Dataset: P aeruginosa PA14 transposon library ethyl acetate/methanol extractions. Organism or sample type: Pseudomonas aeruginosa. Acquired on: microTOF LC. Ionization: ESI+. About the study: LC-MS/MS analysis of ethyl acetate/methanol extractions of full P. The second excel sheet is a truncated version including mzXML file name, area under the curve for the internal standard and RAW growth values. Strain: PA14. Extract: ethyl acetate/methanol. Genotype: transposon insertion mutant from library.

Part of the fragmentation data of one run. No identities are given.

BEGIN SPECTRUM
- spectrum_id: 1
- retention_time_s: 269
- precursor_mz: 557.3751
Product m/z I(rel)
-----------------------
159.0641    4
172.0818    4
270.1859    86
271.1893    9
272.2022    87
273.2077    10
274.1992    6
285.2015    4
286.1803    100
287.1846    24
288.2000    38
END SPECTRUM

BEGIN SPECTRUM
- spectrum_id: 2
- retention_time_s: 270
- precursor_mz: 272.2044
Product m/z I(rel)
-----------------------
159.0688    30
160.0730    5
168.0813    3
172.0768    13
173.0813    5
175.0635    5
184.0761    30
185.0834    13
186.0886    6
198.0921    2
270.1870    40
272.2029    100
END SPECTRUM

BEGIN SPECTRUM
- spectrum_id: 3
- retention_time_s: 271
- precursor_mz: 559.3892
Product m/z I(rel)
-----------------------
185.0804    8
186.1083    4
265.1194    5
270.1864    100
271.1898    22
272.2035    63
273.2069    20
274.1851    10
284.2035    6
286.1836    12
288.1988    83
289.2000    17
457.2388    4
END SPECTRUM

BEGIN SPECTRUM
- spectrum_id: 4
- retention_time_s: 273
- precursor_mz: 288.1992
Product m/z I(rel)
-----------------------
144.0472    3
146.0599    2
147.0693    2
158.0597    3
159.0698    34
160.0720    3
162.0550    6
172.0768    9
173.0851    2
175.0639    18
176.0710    4
186.0874    10
188.0713    5
200.1058    2
214.1272    2
270.1834    2
286.1831    8
288.1988    100
END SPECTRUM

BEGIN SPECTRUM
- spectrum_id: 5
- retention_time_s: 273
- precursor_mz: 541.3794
Product m/z I(rel)
-----------------------
270.1872    66
271.1906    9
272.2037    100
273.2042    11
END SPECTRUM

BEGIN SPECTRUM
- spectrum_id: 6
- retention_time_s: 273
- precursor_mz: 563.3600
Product m/z I(rel)
-----------------------
153.1351    4
272.2018    100
273.2045    45
288.1955    24
289.1956    17
290.2018    6
291.1902    5
292.1709    30
293.1776    7
294.1858    62
295.1736    5
296.2043    4
299.2840    6
312.9336    5
313.1871    5
END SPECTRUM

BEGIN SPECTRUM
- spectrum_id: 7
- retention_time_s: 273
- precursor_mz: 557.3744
Product m/z I(rel)
-----------------------
270.1886    32
271.1885    8
272.2020    100
273.2052    13
284.2035    13
288.1983    37
289.2040    5
END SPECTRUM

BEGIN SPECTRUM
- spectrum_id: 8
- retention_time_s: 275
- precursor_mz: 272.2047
Product m/z I(rel)
-----------------------
159.0691    35
160.0731    5
168.0815    1
172.0773    14
173.0807    4
184.0772    11
185.0829    5
186.0887    3
270.1872    13
272.2030    100
END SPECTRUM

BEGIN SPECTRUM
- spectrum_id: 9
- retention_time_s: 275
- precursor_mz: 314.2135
Product m/z I(rel)
-----------------------
130.9681    8
146.0551    17
158.0603    19
159.0654    20
160.0790    8
162.0578    18
172.0755    30
175.0624    18
176.0703    16
184.0772    49
185.0854    8
186.0881    15
188.0734    10
198.0943    8
199.1035    8
202.0860    14
216.0984    8
230.1213    8
296.2025    20
297.2029    10
312.1948    15
314.2137    100
END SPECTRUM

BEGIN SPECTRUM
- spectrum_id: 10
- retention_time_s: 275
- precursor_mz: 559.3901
Product m/z I(rel)
-----------------------
270.1846    54
271.1922    8
272.2023    100
273.2039    23
274.2064    7
286.1788    6
288.1979    72
289.2010    13
298.2127    6
END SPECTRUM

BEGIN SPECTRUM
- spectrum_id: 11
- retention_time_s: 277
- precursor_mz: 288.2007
Product m/z I(rel)
-----------------------
144.0471    3
158.0612    6
159.0694    56
160.0719    6
162.0566    13
172.0770    12
173.0807    3
175.0645    11
186.0921    20
187.0950    3
188.0725    3
214.1228    2
270.1867    3
286.1845    2
288.1997    100
END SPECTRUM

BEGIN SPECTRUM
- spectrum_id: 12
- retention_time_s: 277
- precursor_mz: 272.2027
Product m/z I(rel)
-----------------------
154.0590    1
158.0607    2
159.0687    33
160.0720    5
168.0817    5
172.0768    17
173.0836    5
175.0638    6
184.0755    31
185.0816    10
186.0876    5
187.0675    1
188.0764    2
198.0969    2
270.1865    34
272.2022    100
END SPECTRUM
